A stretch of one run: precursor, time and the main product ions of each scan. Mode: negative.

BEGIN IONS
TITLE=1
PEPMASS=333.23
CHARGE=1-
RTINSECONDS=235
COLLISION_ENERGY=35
275.18 100
276.28 23
END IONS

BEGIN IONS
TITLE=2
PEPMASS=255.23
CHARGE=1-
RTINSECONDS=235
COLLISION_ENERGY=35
112.71 23
125.29 6
148.97 6
158.92 29
167.25 9
181.23 13
182.18 21
182.92 6
184.26 5
185.96 11
187.16 64
188.03 24
193.43 36
194.43 8
195.17 5
208.07 25
210.24 87
211.19 100
213.29 42
226.36 15
226.97 30
234.90 32
237.19 99
238.16 50
239.25 10
255.36 10
END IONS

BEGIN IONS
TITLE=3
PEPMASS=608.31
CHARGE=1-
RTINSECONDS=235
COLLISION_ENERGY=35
239.30 1
255.34 40
293.24 2
380.10 2
479.74 3
480.64 49
481.43 3
504.47 18
525.97 2
535.52 1
537.76 5
540.28 32
545.93 3
548.40 55
549.51 100
551.50 2
555.31 15
556.52 4
557.60 4
561.49 8
562.32 2
563.72 5
575.67 2
589.87 3
592.47 1
END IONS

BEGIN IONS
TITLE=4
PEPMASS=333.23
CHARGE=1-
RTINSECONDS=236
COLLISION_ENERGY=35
275.17 100
276.24 25
289.20 2
END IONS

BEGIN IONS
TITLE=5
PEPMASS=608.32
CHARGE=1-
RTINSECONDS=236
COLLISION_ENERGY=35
224.10 2
255.29 45
435.29 1
480.48 46
504.55 5
540.40 14
548.24 30
549.49 100
553.51 1
555.37 8
556.23 2
557.38 1
563.92 1
END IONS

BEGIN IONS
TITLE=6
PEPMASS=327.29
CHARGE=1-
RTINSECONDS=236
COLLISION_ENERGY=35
139.09 6
183.11 4
184.06 7
185.17 4
199.10 18
213.37 5
215.06 5
223.26 4
227.17 24
228.28 5
230.36 4
241.13 6
254.25 5
255.26 48
256.27 6
257.48 4
258.40 8
259.33 10
263.86 5
265.30 17
280.63 8
281.57 23
282.62 35
283.33 100
284.41 21
295.49 4
308.48 12
309.49 26
END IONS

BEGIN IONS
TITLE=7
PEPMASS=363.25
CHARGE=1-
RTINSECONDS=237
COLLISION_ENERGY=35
118.00 7
161.05 1
192.25 1
198.04 1
210.13 100
211.26 10
251.26 2
265.15 4
276.24 1
289.40 1
294.41 10
295.34 17
304.28 2
306.15 1
313.29 4
315.25 7
316.35 1
317.35 1
318.32 4
319.32 4
320.24 4
321.29 1
333.40 14
334.69 5
335.48 3
345.25 93
346.45 20
END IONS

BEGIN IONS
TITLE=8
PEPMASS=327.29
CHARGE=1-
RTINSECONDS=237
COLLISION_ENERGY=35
116.11 6
167.01 13
170.99 8
183.10 10
199.26 19
215.31 7
225.07 8
227.17 28
229.30 5
241.19 6
255.21 42
256.29 8
257.31 6
258.44 22
259.45 20
263.48 6
265.44 20
268.60 6
281.47 25
282.61 38
283.33 100
284.19 17
295.10 6
297.54 12
307.01 8
308.29 10
309.34 26
310.50 25
END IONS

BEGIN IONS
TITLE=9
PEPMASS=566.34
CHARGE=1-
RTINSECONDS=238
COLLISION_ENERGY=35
281.29 4
505.77 20
506.45 100
END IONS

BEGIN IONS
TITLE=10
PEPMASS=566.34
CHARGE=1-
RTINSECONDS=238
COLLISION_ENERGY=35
281.30 4
505.80 11
506.41 100
END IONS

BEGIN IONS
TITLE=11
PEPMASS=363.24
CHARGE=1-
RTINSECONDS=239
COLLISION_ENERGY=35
117.23 5
150.83 2
196.05 1
208.06 3
210.29 83
211.30 13
219.18 2
231.09 5
234.37 1
272.76 2
275.40 1
276.31 2
294.17 2
295.29 41
296.56 1
313.55 1
315.34 4
316.25 2
318.60 3
319.73 9
320.52 1
321.40 4
333.33 15
344.66 6
345.32 100
346.42 23
END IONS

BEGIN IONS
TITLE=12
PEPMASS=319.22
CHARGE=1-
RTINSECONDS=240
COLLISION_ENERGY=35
163.13 6
179.15 8
207.48 15
222.26 9
256.26 9
259.21 100
263.33 12
273.24 38
274.22 54
275.18 26
275.78 8
289.51 9
291.28 38
301.53 6
END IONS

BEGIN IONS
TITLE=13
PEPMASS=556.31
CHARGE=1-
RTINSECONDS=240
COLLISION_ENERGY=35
227.13 2
277.09 3
281.22 1
330.44 1
367.15 1
421.57 3
483.49 1
504.52 3
506.46 100
538.76 1
END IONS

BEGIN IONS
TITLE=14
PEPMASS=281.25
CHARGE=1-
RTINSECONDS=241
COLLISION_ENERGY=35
137.80 10
153.02 5
158.91 3
194.75 14
196.35 13
209.18 11
211.91 4
213.18 9
224.31 5
235.40 5
236.39 7
237.31 100
238.02 13
246.18 6
249.62 4
252.23 7
253.20 13
263.36 2
281.44 7
END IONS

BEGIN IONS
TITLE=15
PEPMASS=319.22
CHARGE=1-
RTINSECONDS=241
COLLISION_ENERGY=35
134.79 6
217.15 13
218.20 8
225.23 11
248.24 15
259.24 38
271.31 8
272.09 12
275.16 100
291.32 16
301.23 50
END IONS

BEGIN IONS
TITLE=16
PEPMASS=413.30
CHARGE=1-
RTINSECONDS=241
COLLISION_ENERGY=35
201.37 17
211.17 13
241.18 25
249.22 29
254.05 12
256.28 13
268.90 14
274.09 15
295.46 24
300.37 34
311.47 40
340.45 19
341.45 18
342.61 14
349.08 23
350.40 12
356.48 13
367.56 18
368.90 63
369.58 52
377.22 31
380.57 23
381.46 17
383.17 16
392.34 45
393.45 34
394.45 100
395.47 50
END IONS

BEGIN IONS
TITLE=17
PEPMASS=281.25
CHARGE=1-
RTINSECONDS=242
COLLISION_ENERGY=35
97.08 3
121.18 5
155.29 1
195.28 2
197.32 1
205.22 4
209.40 3
213.24 3
220.84 3
223.86 15
234.15 5
235.18 5
237.14 100
238.20 38
249.22 4
251.10 5
252.15 2
263.77 15
END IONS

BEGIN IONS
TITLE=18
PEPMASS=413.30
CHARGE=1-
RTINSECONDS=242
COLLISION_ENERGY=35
123.27 17
172.92 31
200.92 14
208.11 17
213.07 19
262.07 14
269.33 20
283.35 100
285.51 21
298.53 15
306.08 20
309.22 30
311.20 46
313.44 21
325.52 21
353.49 67
354.52 35
365.68 18
367.76 19
368.48 43
369.69 41
370.62 15
379.72 15
392.12 22
393.57 38
394.91 65
395.64 66
398.12 20
END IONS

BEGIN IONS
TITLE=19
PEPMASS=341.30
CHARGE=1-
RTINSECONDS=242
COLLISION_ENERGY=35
123.87 3
126.87 4
170.98 4
199.38 3
237.00 4
239.23 5
241.23 13
255.38 8
267.57 4
268.29 11
269.36 18
270.27 4
279.42 36
280.44 14
281.38 4
283.42 7
294.50 7
295.33 25
296.31 9
297.42 100
298.46 15
309.25 3
311.77 9
312.50 65
322.05 8
322.67 5
323.45 14
324.41 6
END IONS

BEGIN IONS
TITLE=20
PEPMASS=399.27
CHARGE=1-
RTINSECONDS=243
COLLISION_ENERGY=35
183.10 13
210.15 18
240.39 12
241.29 18
253.33 21
268.23 11
269.46 22
291.30 15
309.16 19
311.99 11
325.45 20
327.23 10
336.78 64
337.68 16
339.42 50
341.39 15
342.76 15
348.53 11
349.25 14
353.50 18
354.47 100
355.57 19
357.17 10
363.25 11
367.61 15
380.12 28
381.53 49
382.32 13
END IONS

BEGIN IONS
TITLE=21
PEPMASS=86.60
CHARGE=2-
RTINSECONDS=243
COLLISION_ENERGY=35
86.82 100
END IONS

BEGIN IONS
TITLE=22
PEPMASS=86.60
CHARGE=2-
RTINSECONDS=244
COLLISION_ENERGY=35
55.13 100
END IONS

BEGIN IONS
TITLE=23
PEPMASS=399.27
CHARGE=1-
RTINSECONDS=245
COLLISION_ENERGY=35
196.90 14
225.18 31
269.35 13
270.23 20
284.71 14
285.49 12
297.45 35
299.25 11
309.34 12
321.57 15
325.45 30
327.30 26
336.28 42
337.47 26
339.53 100
343.28 13
352.36 18
353.50 17
354.36 34
355.30 49
365.63 24
367.42 19
368.57 29
371.35 37
379.41 33
380.57 74
381.34 57
383.48 16
END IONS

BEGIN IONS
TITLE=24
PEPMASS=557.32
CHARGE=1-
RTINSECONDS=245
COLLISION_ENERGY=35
277.22 2
496.58 1
506.45 100
507.46 20
END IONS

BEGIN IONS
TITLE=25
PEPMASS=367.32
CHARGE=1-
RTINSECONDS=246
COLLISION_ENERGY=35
149.13 13
165.15 5
173.05 15
205.02 6
241.14 5
291.23 4
293.25 7
294.37 9
295.47 8
297.69 7
298.38 18
299.39 57
300.34 12
305.26 25
306.30 16
307.32 20
308.47 5
309.37 5
321.36 5
322.47 35
323.41 100
324.44 30
325.34 4
338.51 13
348.31 9
349.49 60
350.52 10
351.36 7
END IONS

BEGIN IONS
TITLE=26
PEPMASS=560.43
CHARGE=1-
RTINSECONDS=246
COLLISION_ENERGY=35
223.20 2
227.14 7
239.61 2
241.21 3
252.27 3
266.47 3
319.23 40
320.35 8
333.26 100
334.33 16
336.30 31
337.42 4
350.30 60
351.44 9
448.53 3
449.62 4
464.77 3
465.48 2
481.73 2
491.25 2
493.43 2
506.68 7
507.65 72
508.40 5
509.47 4
542.52 12
543.64 6
544.62 2
END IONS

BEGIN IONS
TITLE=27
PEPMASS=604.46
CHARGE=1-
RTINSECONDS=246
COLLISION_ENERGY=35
333.34 3
336.39 3
350.25 100
351.32 26
352.39 3
364.36 2
392.41 22
393.33 4
586.53 2
END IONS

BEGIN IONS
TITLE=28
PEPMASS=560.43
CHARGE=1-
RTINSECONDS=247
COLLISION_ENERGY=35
209.24 2
227.28 7
241.44 3
252.25 4
266.28 2
315.38 1
319.26 33
320.33 3
332.43 4
333.33 100
334.43 16
336.35 24
337.20 2
350.29 58
351.44 9
418.65 1
448.67 7
449.73 1
462.65 2
491.54 2
492.55 2
506.61 4
507.42 67
508.57 11
509.42 4
541.47 2
542.59 16
543.65 3
END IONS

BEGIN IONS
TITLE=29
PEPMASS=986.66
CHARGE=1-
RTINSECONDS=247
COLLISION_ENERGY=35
465.45 100
END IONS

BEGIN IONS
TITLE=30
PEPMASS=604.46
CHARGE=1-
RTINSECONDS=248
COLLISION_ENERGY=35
333.31 3
336.30 3
350.31 100
351.32 24
352.40 3
364.43 3
365.41 1
392.38 25
393.44 4
586.64 1
END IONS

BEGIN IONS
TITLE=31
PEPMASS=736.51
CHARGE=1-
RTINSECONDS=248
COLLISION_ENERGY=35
313.48 2
342.34 1
344.30 2
370.45 5
371.48 5
372.40 2
373.52 3
384.40 3
385.53 2
388.46 3
389.51 3
396.51 2
402.51 3
403.50 2
412.37 5
414.40 4
430.52 9
431.62 2
432.44 4
433.58 2
480.47 11
481.45 3
496.37 100
497.44 26
611.61 1
670.74 4
718.62 5
719.80 4
END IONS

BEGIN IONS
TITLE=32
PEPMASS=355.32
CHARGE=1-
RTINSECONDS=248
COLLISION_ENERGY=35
143.08 8
214.32 3
227.40 5
239.13 4
251.33 3
254.14 4
255.27 11
270.15 3
271.41 10
279.46 5
280.50 4
283.45 29
284.23 8
293.32 90
294.54 15
295.43 6
296.39 4
309.46 22
310.42 21
311.38 100
312.46 15
313.36 4
323.35 4
325.70 3
327.60 7
336.43 10
337.30 24
338.46 15
END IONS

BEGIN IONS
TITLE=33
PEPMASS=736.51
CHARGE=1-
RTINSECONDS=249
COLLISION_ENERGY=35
330.32 2
344.59 3
358.31 1
370.36 3
371.39 4
372.26 1
384.42 5
385.47 1
387.93 1
388.55 2
396.46 2
402.46 5
403.35 2
412.34 2
413.40 2
414.41 4
430.49 12
431.39 3
432.41 3
480.45 14
481.49 3
496.34 100
497.45 24
611.76 2
670.80 5
671.82 2
718.64 4
719.80 3
END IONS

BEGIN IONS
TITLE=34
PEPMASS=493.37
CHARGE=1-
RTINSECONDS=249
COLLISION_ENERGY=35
197.02 1
209.08 2
211.09 2
239.24 1
269.33 3
281.31 5
282.32 2
323.26 11
324.38 3
337.33 16
338.39 6
351.28 100
352.33 23
364.73 2
365.35 22
366.45 6
379.33 13
380.34 2
393.44 7
407.36 3
421.40 2
425.47 2
429.54 8
430.68 2
435.43 1
449.74 2
475.71 1
END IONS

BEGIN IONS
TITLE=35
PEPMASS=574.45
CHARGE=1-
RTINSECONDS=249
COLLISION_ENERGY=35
241.32 7
266.34 4
282.13 1
333.29 100
334.29 14
348.31 1
350.24 59
351.31 11
462.67 3
478.63 2
495.66 1
524.60 1
556.51 11
557.73 4
END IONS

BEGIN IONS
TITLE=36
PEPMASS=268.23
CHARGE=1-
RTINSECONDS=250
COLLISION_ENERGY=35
92.56 4
96.73 3
158.95 48
172.95 57
179.19 14
181.04 13
183.39 6
185.07 9
193.26 4
195.11 5
197.24 6
201.21 16
205.21 2
207.04 28
209.25 7
223.22 69
224.06 10
225.16 55
226.10 3
235.21 2
237.17 3
238.19 16
239.16 5
241.22 11
247.29 5
249.14 72
251.06 100
252.01 4
END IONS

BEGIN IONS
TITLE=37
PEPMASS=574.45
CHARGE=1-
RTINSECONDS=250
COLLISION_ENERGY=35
240.49 1
241.25 9
266.30 4
282.33 1
332.39 4
333.32 100
334.35 16
348.16 2
350.40 59
351.32 10
462.80 5
478.53 2
495.60 2
556.68 11
557.74 3
END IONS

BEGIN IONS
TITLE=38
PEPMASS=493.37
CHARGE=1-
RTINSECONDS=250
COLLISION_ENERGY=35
209.05 2
210.29 1
211.15 2
225.15 2
267.24 1
269.51 2
281.29 3
295.32 2
309.26 2
323.27 11
324.34 3
337.25 15
338.28 4
351.27 100
352.35 21
365.30 19
366.44 5
379.37 18
380.35 4
393.43 2
407.44 5
408.33 1
421.47 1
425.52 1
429.51 6
430.58 2
435.55 2
449.59 2
END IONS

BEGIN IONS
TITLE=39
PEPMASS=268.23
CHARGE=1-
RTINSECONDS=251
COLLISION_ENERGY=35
99.99 5
117.11 5
136.01 6
144.28 5
158.97 41
173.01 10
183.16 7
193.19 4
195.43 25
197.00 15
200.94 6
205.20 8
207.18 12
208.10 6
211.22 5
213.35 6
221.05 8
223.14 91
224.24 37
225.18 87
226.05 5
227.02 5
231.04 7
238.14 8
241.39 8
245.06 5
249.05 100
251.17 76
END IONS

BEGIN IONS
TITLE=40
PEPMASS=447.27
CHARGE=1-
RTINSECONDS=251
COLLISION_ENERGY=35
268.32 36
269.26 2
282.41 1
312.24 100
313.47 4
378.49 5
403.36 4
END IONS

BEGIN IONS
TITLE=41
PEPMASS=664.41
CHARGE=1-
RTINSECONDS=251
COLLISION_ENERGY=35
201.08 40
255.40 93
256.23 7
285.45 2
357.94 2
391.48 2
407.25 2
426.27 3
467.58 2
480.37 61
481.64 2
527.37 3
528.65 4
563.72 2
593.74 5
595.45 37
596.55 13
602.93 2
603.90 4
605.60 100
606.44 8
617.95 6
618.88 2
620.06 20
622.05 2
633.68 5
636.40 6
643.31 3
END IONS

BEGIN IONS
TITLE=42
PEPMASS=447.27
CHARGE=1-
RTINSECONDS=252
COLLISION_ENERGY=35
268.30 41
269.33 2
312.23 100
313.30 3
378.49 2
403.53 2
END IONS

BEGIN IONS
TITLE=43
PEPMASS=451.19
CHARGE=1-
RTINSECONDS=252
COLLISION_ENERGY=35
140.73 15
152.95 2
158.98 10
172.99 100
174.03 4
221.30 3
255.27 42
269.43 7
271.18 4
309.24 2
312.28 9
313.41 29
314.54 10
315.27 2
323.31 2
337.39 3
338.31 2
377.83 3
382.57 6
383.55 18
388.44 18
389.50 13
390.51 18
391.38 6
406.33 8
407.59 38
432.56 3
433.58 19
END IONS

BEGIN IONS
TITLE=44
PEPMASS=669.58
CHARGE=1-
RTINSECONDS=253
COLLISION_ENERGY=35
465.45 5
466.46 2
532.75 5
533.37 62
534.38 15
601.11 5
609.63 2
622.87 14
623.79 100
624.67 6
636.60 1
END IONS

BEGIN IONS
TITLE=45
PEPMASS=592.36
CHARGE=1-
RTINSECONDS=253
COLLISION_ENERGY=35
523.57 2
532.41 100
END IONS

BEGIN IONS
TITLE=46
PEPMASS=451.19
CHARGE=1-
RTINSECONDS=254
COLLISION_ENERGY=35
140.95 13
159.07 5
173.01 100
174.09 8
196.78 7
255.20 28
268.54 12
269.40 15
270.54 6
279.44 4
312.51 25
313.28 40
314.21 16
315.28 20
316.35 5
379.55 6
382.71 14
383.45 25
388.63 10
389.62 5
390.42 7
391.56 5
406.49 10
407.51 16
408.55 6
432.85 13
433.54 13
434.68 5
END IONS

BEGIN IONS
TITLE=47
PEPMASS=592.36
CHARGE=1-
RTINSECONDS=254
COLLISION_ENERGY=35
307.44 1
523.50 1
532.44 100
END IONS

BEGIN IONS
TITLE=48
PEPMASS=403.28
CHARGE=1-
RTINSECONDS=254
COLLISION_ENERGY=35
136.01 7
139.17 6
158.97 4
160.14 8
172.84 37
189.16 6
224.31 24
231.38 4
239.12 16
262.97 8
266.41 8
268.46 21
282.62 5
288.22 4
291.43 7
292.04 8
296.38 5
330.13 6
331.51 10
335.26 24
347.13 10
357.14 7
357.79 7
359.26 100
360.41 21
370.39 10
371.08 4
384.92 5
END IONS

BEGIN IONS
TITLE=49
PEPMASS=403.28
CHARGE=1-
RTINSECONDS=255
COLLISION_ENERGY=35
116.90 5
175.17 4
186.08 2
191.23 12
211.19 7
250.31 4
262.26 2
263.68 2
266.99 3
268.00 27
284.23 5
298.43 6
308.36 6
329.27 2
331.17 2
332.65 4
335.29 8
336.40 9
344.52 4
346.75 3
359.31 100
360.41 16
362.44 3
369.54 6
370.55 2
375.31 6
383.48 3
385.75 7
END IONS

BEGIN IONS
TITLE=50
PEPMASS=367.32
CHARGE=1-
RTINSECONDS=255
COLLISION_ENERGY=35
172.86 9
205.26 6
207.05 5
221.06 6
241.57 5
253.33 4
265.28 5
267.25 4
269.35 5
279.45 7
293.64 4
294.51 10
295.20 23
296.61 4
298.36 31
299.33 100
300.36 21
305.48 16
307.20 26
308.31 11
309.33 5
321.64 8
322.64 39
323.48 97
324.30 18
336.54 4
349.33 89
350.38 6
END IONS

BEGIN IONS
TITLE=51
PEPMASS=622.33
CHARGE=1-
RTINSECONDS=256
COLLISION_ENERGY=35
312.35 11
323.13 18
339.53 25
341.50 16
351.41 18
353.92 9
363.51 9
365.64 12
367.22 41
409.63 14
443.54 14
466.60 18
485.62 16
486.26 36
493.54 19
507.27 11
532.34 19
550.59 26
553.60 45
554.42 83
561.76 20
562.42 100
563.45 11
575.79 29
577.78 26
591.34 14
601.26 9
604.00 19
END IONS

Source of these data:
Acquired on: Thermo LTQ XL
Study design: Untargeted lipidomics of plasma from normal mice and KPC spontaneous pancreatic cancer mice, to find plasma lipid biomarkers for pancreatic cancer. Pooled QC samples were run with the study samples, in positive and negative ion modes.
This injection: run type: pooled QC; chromatography: Reversed phase; Agilent Pursuit 5 C18 (150 x 2.1mm, 5um); material: Blood (plasma)
Title: Development of Novel Pancreatic Cancer Diagnostic Biomarkers via Lipidomic Profiling - Untargeted metabolomics in mice plasma
Repository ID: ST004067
